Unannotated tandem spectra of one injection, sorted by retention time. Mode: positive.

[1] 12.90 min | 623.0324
125.9917 4
287.9477 4
289.9432 5
290.9283 4
331.9536 11
351.9608 8
353.9557 4
393.9713 19
395.9651 4
413.9768 12
415.9725 13
455.9879 19
457.9825 5
475.9940 20
477.9896 36
478.9888 4
540.0067 99
541.0093 11
558.0170 32
559.0182 4
623.0321 100

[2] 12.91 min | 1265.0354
348.9131 3
622.0312 11
623.0228 5
644.0137 100
645.0116 19
646.0212 6
705.9820 3
813.1891 3
897.2049 3

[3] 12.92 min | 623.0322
269.9387 4
287.9484 4
289.9429 6
290.9272 4
331.9537 10
333.9516 4
351.9596 8
353.9552 5
393.9713 18
413.9770 12
415.9738 13
455.9872 19
457.9841 5
475.9928 19
477.9892 31
478.9877 4
540.0060 89
541.0072 10
558.0168 30
623.0318 100

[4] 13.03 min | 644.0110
215.0232 6
248.9769 5
287.9412 7
543.3314 6
582.0043 6
602.0227 32
622.0283 15
644.0118 100

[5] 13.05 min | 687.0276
133.9700 5
167.0183 7
306.9959 4
477.9900 16
518.0126 5
519.9923 8
540.0062 38
582.0117 10
583.0250 4
602.0228 100
603.0062 4
616.9824 5
622.0347 18
623.0228 5
638.9944 12
641.0531 5
647.9939 5
648.9886 23
649.4760 8
649.9960 6
657.9830 4
675.9467 7

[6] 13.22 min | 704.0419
457.2426 6
540.0100 6
582.0189 9
602.0311 15
622.0237 5
644.0159 100
645.0201 19
646.0061 5
685.9714 7

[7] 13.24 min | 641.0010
119.0121 15
278.9077 12
540.0155 22
582.0227 17
583.0376 11
602.0273 100
603.0289 20
622.0308 17
640.9963 20

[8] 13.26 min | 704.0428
191.0071 5
582.0196 5
602.0239 20
603.0283 6
622.0331 10
644.0144 100
645.0240 17
646.0116 6
685.9709 5

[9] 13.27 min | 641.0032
540.0154 16
601.9611 9
602.0206 100

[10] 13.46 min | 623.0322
289.9424 6
291.9405 4
331.9542 10
351.9597 8
353.9554 4
393.9698 22
413.9767 14
415.9733 12
455.9887 20
457.9846 6
475.9937 21
477.9897 37
478.9885 4
540.0063 94
541.0062 11
558.0158 33
559.0187 5
623.0323 100

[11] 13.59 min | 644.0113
267.9378 6
518.0045 5
539.9946 6
582.0148 7
602.0259 27
603.0273 9
644.0121 100

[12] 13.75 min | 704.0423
331.9545 4
582.0095 6
602.0204 15
622.0415 4
644.0088 100
644.2794 4
645.0106 17
685.9878 5

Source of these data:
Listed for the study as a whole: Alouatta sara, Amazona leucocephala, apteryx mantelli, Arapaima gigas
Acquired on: maXis
Method: positive ESI, C18, maXis qTOF
Order: squamata
Extract: methanol (100%)
Material: gall bladder
Dataset: BileAcid - AnimalExtracts 88 positive
